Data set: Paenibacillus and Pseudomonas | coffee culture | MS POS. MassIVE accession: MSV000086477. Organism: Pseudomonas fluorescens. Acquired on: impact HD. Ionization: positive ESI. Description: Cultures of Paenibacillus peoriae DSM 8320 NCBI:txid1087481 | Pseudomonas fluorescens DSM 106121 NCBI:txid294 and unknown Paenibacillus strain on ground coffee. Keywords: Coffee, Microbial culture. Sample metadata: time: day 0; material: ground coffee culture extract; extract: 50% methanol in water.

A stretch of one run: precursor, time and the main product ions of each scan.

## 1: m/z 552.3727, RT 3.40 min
strong (>30%): 183.120 211.119 229.132
medium (5-30%): 70.014 86.049 110.029 182.089 212.122 227.092 230.135 324.215 342.226 552.374
weak (<5%): 184.124 439.285

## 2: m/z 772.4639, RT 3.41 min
strong (>30%): 772.466
medium (5-30%): 86.050 403.228 769.300 769.371 770.391 770.484
weak (<5%): 136.038 183.122 235.095 318.132 329.163 431.220 433.198 490.260 613.370 641.372 659.379

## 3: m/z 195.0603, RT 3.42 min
strong (>30%): 138.030 195.060
medium (5-30%): 110.030 123.004 139.033
weak (<5%): 83.013

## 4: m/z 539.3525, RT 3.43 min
strong (>30%): 86.050 296.144 381.240 409.236
medium (5-30%): 87.053 155.048 182.124 183.048 199.154 227.153 268.146 297.147 382.243 410.245 536.224 537.222
weak (<5%): 166.020 536.309

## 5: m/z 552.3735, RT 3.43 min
strong (>30%): 183.121 211.119 229.132
medium (5-30%): 70.014 86.049 110.030 120.041 150.058 184.123 212.121 227.089 230.134 324.215 550.233 552.373
weak (<5%): 182.089 245.092 342.225

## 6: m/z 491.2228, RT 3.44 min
strong (>30%): 147.010 219.125 329.162
medium (5-30%): 86.050 148.014 158.085 172.078 179.088 195.058 207.089 220.130 267.119 293.138 311.148 330.164 488.207 489.202 489.270

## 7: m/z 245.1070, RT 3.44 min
strong (>30%): 135.055 229.074 230.081 245.108
medium (5-30%): 159.059 160.044 174.060 176.044 186.058 187.058 188.044 200.078 201.075 202.058 213.078 215.057 228.078 243.092

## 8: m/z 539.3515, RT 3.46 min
strong (>30%): 86.049 296.144 381.240
medium (5-30%): 120.042 131.081 170.125 197.102 199.155 227.150 268.147 382.243 409.236 410.239 536.208 536.240 536.304 537.216 537.263

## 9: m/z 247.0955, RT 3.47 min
strong (>30%): 135.056 201.076 215.056 229.074 230.081 245.108
medium (5-30%): 160.044 175.060 178.057 186.060 187.057 188.074 190.056 200.081 202.062 202.095 203.066 204.070

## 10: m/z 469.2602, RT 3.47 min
strong (>30%): 86.049 172.078 173.062
medium (5-30%): 70.013 120.042 151.042 156.067 169.139 181.142 183.084 192.076 214.082 225.137 231.090 353.135 466.220 467.214 467.255

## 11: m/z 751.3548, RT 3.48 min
strong (>30%): 751.363
medium (5-30%): 86.050 211.120 395.222 622.318 748.296 748.341 748.413 749.352 749.451
weak (<5%): 120.041 163.008 183.120 184.079 244.076 341.138 409.232 623.322

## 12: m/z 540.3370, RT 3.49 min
strong (>30%): 86.050 245.165
medium (5-30%): 87.053 155.048 183.048 199.154 227.152 268.147 296.144 381.240 409.236
weak (<5%): 132.065 246.167 297.148

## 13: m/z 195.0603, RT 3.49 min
strong (>30%): 138.030 195.061
medium (5-30%): 83.013 110.030 123.004 137.035 139.033 152.061 153.069

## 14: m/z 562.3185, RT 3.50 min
strong (>30%): 449.231 562.320
medium (5-30%): 336.140 403.224 450.234
weak (<5%): 207.089 245.092 318.129 337.142 431.220 560.232 560.261

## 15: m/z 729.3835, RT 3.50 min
strong (>30%): 120.041 245.092
medium (5-30%): 86.049 246.096 372.182 726.307 726.360 727.274 727.325 727.386
weak (<5%): 70.014 233.144 485.269

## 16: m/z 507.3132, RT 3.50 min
strong (>30%): 158.085 233.143 235.122 505.336 507.315
medium (5-30%): 86.050 95.999 120.042 156.143 168.071 195.061 236.128 263.120 392.245 394.226 504.197 505.200 505.240

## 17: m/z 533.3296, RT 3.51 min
strong (>30%): 166.092 194.090 533.331
medium (5-30%): 80.986 86.049 120.041 136.040 167.093 180.108 183.121 193.068 211.119 226.096 420.240 530.226 531.214 531.257 531.317

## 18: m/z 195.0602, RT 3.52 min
strong (>30%): 138.030 195.061
medium (5-30%): 83.012 110.030 123.004 139.034

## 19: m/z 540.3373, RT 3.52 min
strong (>30%): 86.049
medium (5-30%): 87.053 155.048 183.048 199.155 227.153 245.166 268.147 296.144 381.239 409.237
weak (<5%): 246.167 538.192 538.223

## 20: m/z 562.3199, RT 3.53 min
strong (>30%): 207.087 245.092 449.230 562.321
medium (5-30%): 86.049 110.029 151.089 208.092 211.118 227.089 246.096 267.115 292.185 336.141 358.185 403.225 450.235 560.232

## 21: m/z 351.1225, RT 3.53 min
strong (>30%): 147.010
medium (5-30%): 80.985 119.010 120.042 138.028 148.011 188.044 217.071 248.118 262.173 280.116 305.085 306.096 324.142 336.113 349.144 349.172 351.121

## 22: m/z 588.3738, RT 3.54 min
strong (>30%): 217.109 229.132 245.107 358.200
medium (5-30%): 70.014 86.050 110.029 120.042 183.120 211.119 226.095 246.111 457.271 585.270 586.207 586.262 586.355 588.377

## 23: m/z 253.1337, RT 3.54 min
strong (>30%): 139.051 153.069
medium (5-30%): 123.052 124.027 137.035 138.043 140.055 152.066 159.059 179.127 181.105 196.050 209.140 210.069 235.159 251.100 251.155 253.132

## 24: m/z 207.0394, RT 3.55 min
strong (>30%): 119.010 133.028 135.008 161.028 207.041
medium (5-30%): 79.005 91.009 105.027 107.007 120.013 134.029 146.001 148.039 149.074 162.029 164.014 165.022 178.080

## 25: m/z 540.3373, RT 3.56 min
strong (>30%): 86.050 245.166
medium (5-30%): 87.054 132.064 155.049 183.048 195.060 199.154 207.089 227.152 268.146 296.144 381.242 409.236 537.226 538.220 538.250
weak (<5%): 297.149

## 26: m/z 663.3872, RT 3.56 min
strong (>30%): 663.388
medium (5-30%): 166.091 183.121 194.091 228.146 313.177 408.221 568.348 661.254 661.323
weak (<5%): 86.050 120.041 211.119 326.160 341.172 660.257 660.318 660.368

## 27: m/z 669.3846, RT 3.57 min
strong (>30%): 86.050 245.166 312.105 397.200 425.196 667.299
medium (5-30%): 120.041 136.041 170.123 199.154 227.152 241.060 284.106 398.198 426.201 538.288 666.283 666.352

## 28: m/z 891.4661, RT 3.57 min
strong (>30%): 227.080 407.184 408.169 889.548
medium (5-30%): 86.050 120.041 199.082 362.163 372.182 390.156 409.174 457.274 485.272 562.324 888.441 888.481 889.397 889.472

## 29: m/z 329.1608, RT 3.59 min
strong (>30%): 329.161
medium (5-30%): 123.006 129.032 137.024 147.010 147.045 161.028 213.067 233.076 235.088 237.104 249.106 251.087 255.117 265.104 267.121 275.126 293.137

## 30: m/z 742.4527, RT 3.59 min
strong (>30%): 86.049 155.050 183.120 211.120 231.148 324.214 399.195 441.302 512.283 739.332 739.402 740.271 740.369 742.457
medium (5-30%): 120.042 245.103 302.135 625.371
